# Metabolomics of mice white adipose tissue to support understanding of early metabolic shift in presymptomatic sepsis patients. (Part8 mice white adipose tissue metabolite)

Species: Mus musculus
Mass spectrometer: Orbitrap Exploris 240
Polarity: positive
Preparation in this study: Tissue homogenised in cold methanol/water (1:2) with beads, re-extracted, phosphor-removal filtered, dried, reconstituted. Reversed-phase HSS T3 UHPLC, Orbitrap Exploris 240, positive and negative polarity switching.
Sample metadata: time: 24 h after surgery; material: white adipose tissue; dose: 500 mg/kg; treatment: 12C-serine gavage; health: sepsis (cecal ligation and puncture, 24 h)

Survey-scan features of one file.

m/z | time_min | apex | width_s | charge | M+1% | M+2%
95.153 | 4.00 | 5.3e5 | 2 | 1 | 12 | -
487.944 | 4.00 | 5.3e4 | 7 | - | - | -
360.025 | 4.01 | 8.6e4 | 6 | 1 | 13 | -
477.391 | 4.02 | 3.1e5 | 3 | 1 | 46 | 13
383.247 | 4.02 | 1.7e5 | 4 | - | - | -
337.241 | 4.02 | 1.5e5 | 4 | - | - | -
532.317 | 4.02 | 1.3e5 | 3 | 2 | 40 | -
164.147 | 4.02 | 1.2e5 | 5 | - | - | -
618.548 | 4.02 | 1.0e5 | 3 | 1 | 37 | -
287.087 | 4.02 | 1.0e5 | 5 | - | - | -
531.815 | 4.02 | 8.3e4 | 3 | - | - | -
359.041 | 4.02 | 7.9e4 | 7 | - | - | -
813.625 | 4.02 | 7.8e4 | 3 | 1 | 66 | -
143.162 | 4.02 | 7.0e4 | 5 | - | - | -
504.854 | 4.02 | 6.6e4 | 3 | 2 | 53 | -
483.172 | 4.02 | 6.0e4 | 5 | - | - | -
259.092 | 4.02 | 5.7e4 | 6 | - | - | -
283.093 | 4.02 | 5.5e4 | 5 | - | - | -
73.969 | 4.03 | 3.1e5 | 23 | - | - | -
476.385 | 4.03 | 1.3e5 | 4 | - | - | -
382.239 | 4.03 | 1.2e5 | 5 | - | - | -
617.542 | 4.03 | 5.9e4 | 3 | - | - | -
241.083 | 4.04 | 1.0e5 | 6 | - | - | -
140.152 | 4.06 | 3.3e5 | 5 | - | - | -
94.147 | 4.06 | 1.6e5 | 6 | - | - | -
150.055 | 4.12 | 1.1e5 | 10 | - | - | -
252.144 | 4.12 | 1.0e5 | 17 | - | - | -
168.066 | 4.13 | 1.1e5 | 9 | 1 | 10 | -
162.956 | 4.16 | 2.2e5 | 126 | - | - | -
132.102 | 4.19 | 3.7e5 | 6 | 1 | 8 | -
86.096 | 4.19 | 2.9e5 | 6 | 1 | 8 | -
462.825 | 4.19 | 1.3e5 | 10 | 1 | 19 | 21
163.940 | 4.19 | 9.0e4 | 126 | - | - | -
470.812 | 4.21 | 7.3e4 | 10 | - | - | -
467.801 | 4.21 | 6.6e4 | 12 | - | - | -
484.828 | 4.22 | 1.3e5 | 10 | 1 | 16 | 11
79.956 | 4.22 | 9.6e4 | 11 | - | - | -
198.209 | 4.22 | 8.5e4 | 3 | - | - | -
485.811 | 4.23 | 8.4e4 | 10 | - | - | -
90.971 | 4.24 | 1.3e5 | 32 | - | - | -
363.790 | 4.24 | 8.0e4 | 85 | - | - | -
215.994 | 4.26 | 2.3e5 | 6 | - | - | -
254.139 | 4.26 | 1.1e5 | 6 | - | - | -
217.992 | 4.26 | 9.9e4 | 6 | - | - | -
273.084 | 4.28 | 3.6e5 | 3 | - | - | -
132.958 | 4.28 | 3.6e5 | 6 | - | - | -
138.043 | 4.28 | 3.5e5 | 3 | 1 | 7 | -
148.977 | 4.28 | 1.9e5 | 84 | - | - | -
175.002 | 4.28 | 1.9e5 | 3 | - | - | -
119.959 | 4.28 | 1.7e5 | 31 | - | - | -
114.091 | 4.29 | 2.7e5 | 21 | - | - | -
88.076 | 4.29 | 2.6e5 | 25 | - | - | -
236.971 | 4.29 | 6.4e4 | 3 | - | - | -
118.966 | 4.30 | 2.3e5 | 34 | - | - | -
216.978 | 4.30 | 7.5e4 | 6 | - | - | -
381.800 | 4.30 | 5.8e4 | 87 | - | - | -
225.126 | 4.31 | 9.0e4 | 8 | - | - | -
103.050 | 4.31 | 7.9e4 | 20 | - | - | -
181.026 | 4.33 | 2.7e5 | 4 | - | - | -
114.066 | 4.33 | 7.2e4 | 28 | - | - | -
93.055 | 4.33 | 6.1e4 | 9 | - | - | -
462.825 | 4.34 | 8.2e4 | 15 | - | - | -
295.891 | 4.36 | 6.2e4 | 85 | - | - | -
146.118 | 4.37 | 4.5e5 | 11 | 1 | 8 | -
79.956 | 4.37 | 8.3e4 | 15 | - | - | -
189.073 | 4.38 | 5.0e5 | 14 | - | - | -
152.107 | 4.38 | 5.0e5 | 7 | 1 | 12 | -
262.129 | 4.38 | 5.0e5 | 3 | - | - | -
139.050 | 4.38 | 4.9e5 | 4 | - | - | -
121.040 | 4.38 | 3.1e5 | 3 | - | - | -
75.044 | 4.38 | 9.1e4 | 11 | - | - | -
119.070 | 4.38 | 6.7e4 | 10 | - | - | -
184.118 | 4.38 | 5.6e4 | 9 | - | - | -
112.051 | 4.39 | 3.2e5 | 3 | - | - | -
182.081 | 4.40 | 4.5e5 | 4 | 1 | 9 | -
165.055 | 4.40 | 2.2e5 | 4 | - | - | -
136.076 | 4.40 | 1.2e5 | 4 | - | - | -
166.086 | 4.40 | 5.6e4 | 6 | - | - | -
132.958 | 4.44 | 5.3e5 | 11 | - | - | -
239.248 | 4.45 | 1.3e5 | 2 | - | - | -
431.819 | 4.45 | 9.3e4 | 72 | - | - | -
74.060 | 4.50 | 3.9e5 | 9 | - | - | -
84.044 | 4.50 | 1.9e5 | 36 | - | - | -
73.969 | 4.51 | 2.5e5 | 35 | - | - | -
121.954 | 4.51 | 8.5e4 | 291 | - | - | -
200.175 | 4.52 | 3.5e5 | 3 | - | - | -
203.178 | 4.52 | 3.1e5 | 3 | - | - | -
102.091 | 4.52 | 3.0e5 | 3 | - | - | -
246.187 | 4.52 | 1.7e5 | 3 | - | - | -
114.091 | 4.54 | 3.0e5 | 13 | - | - | -
261.144 | 4.54 | 2.6e5 | 3 | - | - | -
282.119 | 4.54 | 1.1e5 | 3 | - | - | -
204.134 | 4.55 | 1.6e5 | 2 | - | - | -
511.200 | 4.55 | 6.8e4 | 4 | - | - | -
252.243 | 4.56 | 1.1e5 | 3 | - | - | -
245.077 | 4.61 | 3.1e5 | 2 | - | - | -
154.123 | 4.61 | 1.8e5 | 3 | - | - | -
119.959 | 4.61 | 1.8e5 | 140 | - | - | -
172.146 | 4.61 | 1.2e5 | 2 | - | - | -
96.081 | 4.61 | 1.0e5 | 2 | - | - | -
172.169 | 4.61 | 8.7e4 | 6 | - | - | -
153.139 | 4.61 | 5.6e4 | 2 | - | - | -
114.091 | 4.62 | 3.0e5 | 6 | - | - | -
118.123 | 4.62 | 2.1e5 | 3 | - | - | -
112.051 | 4.63 | 1.4e5 | 6 | - | - | -
86.060 | 4.65 | 4.1e5 | 4 | - | - | -
235.119 | 4.65 | 9.5e4 | 4 | - | - | -
196.181 | 4.67 | 5.2e5 | 4 | - | - | -
88.076 | 4.67 | 2.9e5 | 25 | - | - | -
288.192 | 4.67 | 5.5e4 | 4 | - | - | -
89.964 | 4.68 | 3.4e5 | 8 | - | - | -
114.091 | 4.68 | 3.0e5 | 3 | - | - | -
210.112 | 4.68 | 2.0e5 | 9 | 1 | 15 | -
84.044 | 4.68 | 1.8e5 | 10 | - | - | -
204.134 | 4.69 | 1.3e5 | 3 | - | - | -
136.062 | 4.69 | 1.2e5 | 28 | - | - | -
96.044 | 4.70 | 1.6e5 | 43 | - | - | -
103.979 | 4.70 | 5.4e4 | 117 | - | - | -
124.052 | 4.71 | 1.7e5 | 3 | - | - | -
202.004 | 4.72 | 2.1e5 | 3 | - | - | -
252.123 | 4.72 | 1.8e5 | 9 | 1 | 17 | -
250.144 | 4.72 | 1.7e5 | 8 | 1 | 19 | -
200.074 | 4.72 | 1.1e5 | 3 | - | - | -
204.002 | 4.72 | 7.4e4 | 3 | - | - | -
121.040 | 4.72 | 5.7e4 | 15 | - | - | -
159.013 | 4.74 | 1.1e5 | 115 | - | - | -
72.044 | 4.74 | 6.4e4 | 83 | - | - | -
135.044 | 4.74 | 6.4e4 | 6 | - | - | -
112.076 | 4.74 | 5.8e4 | 5 | - | - | -
344.317 | 4.75 | 5.7e4 | 3 | - | - | -
230.175 | 4.78 | 1.0e5 | 3 | - | - | -
198.209 | 4.78 | 9.5e4 | 3 | - | - | -
339.059 | 4.81 | 2.0e5 | 2 | - | - | -
89.071 | 4.81 | 7.9e4 | 185 | - | - | -
89.964 | 4.82 | 3.1e5 | 46 | - | - | -
236.128 | 4.82 | 3.1e5 | 12 | 1 | 15 | -
218.175 | 4.82 | 7.8e4 | 3 | - | - | -
229.155 | 4.82 | 5.3e4 | 3 | - | - | -
293.282 | 4.83 | 7.0e4 | 3 | - | - | -
156.138 | 4.84 | 4.7e5 | 3 | 1 | 9 | -
386.113 | 4.85 | 1.1e5 | 3 | - | - | -
84.044 | 4.87 | 1.7e5 | 140 | - | - | -
217.068 | 4.87 | 9.1e4 | 19 | - | - | -
114.091 | 4.89 | 3.1e5 | 21 | - | - | -
212.206 | 4.89 | 2.7e5 | 4 | 2 | 28 | -
177.076 | 4.89 | 8.7e4 | 13 | - | - | -
172.133 | 4.90 | 4.7e5 | 3 | - | - | -
196.097 | 4.90 | 8.3e4 | 3 | - | - | -
145.050 | 4.93 | 7.7e4 | 3 | - | - | -
114.066 | 4.93 | 7.0e4 | 11 | - | - | -
153.066 | 4.94 | 4.5e5 | 3 | - | - | -
238.144 | 4.94 | 3.2e5 | 16 | - | - | -
154.050 | 4.94 | 1.6e5 | 3 | - | - | -
117.055 | 4.94 | 1.2e5 | 21 | - | - | -
168.066 | 4.94 | 6.4e4 | 4 | - | - | -
150.969 | 4.95 | 5.2e5 | 37 | - | - | -
225.232 | 4.95 | 1.0e5 | 3 | - | - | -
178.123 | 4.96 | 1.3e5 | 11 | 1 | 13 | -
165.076 | 4.97 | 1.2e5 | 3 | - | - | -
187.058 | 4.97 | 1.0e5 | 4 | - | - | -
119.070 | 4.97 | 6.3e4 | 4 | - | - | -
74.060 | 4.99 | 2.6e5 | 49 | - | - | -
478.108 | 5.00 | 1.6e5 | 3 | - | - | -
246.206 | 5.01 | 2.8e5 | 3 | - | - | -
217.199 | 5.03 | 1.8e5 | 3 | - | - | -
282.170 | 5.04 | 6.2e4 | 8 | - | - | -
262.165 | 5.06 | 4.8e5 | 3 | 1 | 16 | -
153.066 | 5.06 | 2.9e5 | 3 | - | - | -
138.043 | 5.06 | 2.0e5 | 3 | - | - | -
348.036 | 5.06 | 1.9e5 | 3 | - | - | -
274.201 | 5.06 | 1.3e5 | 3 | - | - | -
137.039 | 5.06 | 1.2e5 | 3 | - | - | -
350.035 | 5.06 | 8.1e4 | 3 | - | - | -
199.128 | 5.06 | 7.3e4 | 3 | - | - | -
362.086 | 5.07 | 1.8e5 | 3 | - | - | -
310.176 | 5.07 | 5.5e4 | 9 | - | - | -
219.215 | 5.08 | 9.6e4 | 3 | - | - | -
245.100 | 5.09 | 4.2e5 | 23 | - | - | -
284.099 | 5.11 | 7.6e4 | 2 | - | - | -
130.159 | 5.11 | 6.9e4 | 13 | - | - | -
152.057 | 5.11 | 6.9e4 | 4 | - | - | -
246.206 | 5.13 | 1.6e5 | 4 | - | - | -
271.075 | 5.14 | 8.4e4 | 4 | - | - | -
314.850 | 5.14 | 6.5e4 | 58 | - | - | -
173.078 | 5.15 | 2.9e5 | 3 | - | - | -
133.086 | 5.15 | 2.2e5 | 4 | - | - | -
168.123 | 5.15 | 2.2e5 | 4 | - | - | -
187.144 | 5.15 | 1.7e5 | 3 | - | - | -
83.049 | 5.16 | 6.8e4 | 39 | - | - | -
115.075 | 5.18 | 1.4e5 | 28 | - | - | -
159.029 | 5.18 | 6.3e4 | 6 | - | - | -
184.060 | 5.19 | 5.4e4 | 11 | - | - | -
485.359 | 5.20 | 3.8e5 | 3 | - | - | -
236.128 | 5.20 | 3.1e5 | 9 | 1 | 16 | -
99.044 | 5.21 | 5.2e5 | 4 | - | - | -
88.076 | 5.21 | 3.3e5 | 42 | - | - | -
71.049 | 5.21 | 8.2e4 | 4 | - | - | -
114.091 | 5.24 | 3.3e5 | 34 | - | - | -
191.165 | 5.25 | 6.4e4 | 3 | - | - | -
160.076 | 5.26 | 4.6e5 | 3 | - | - | -
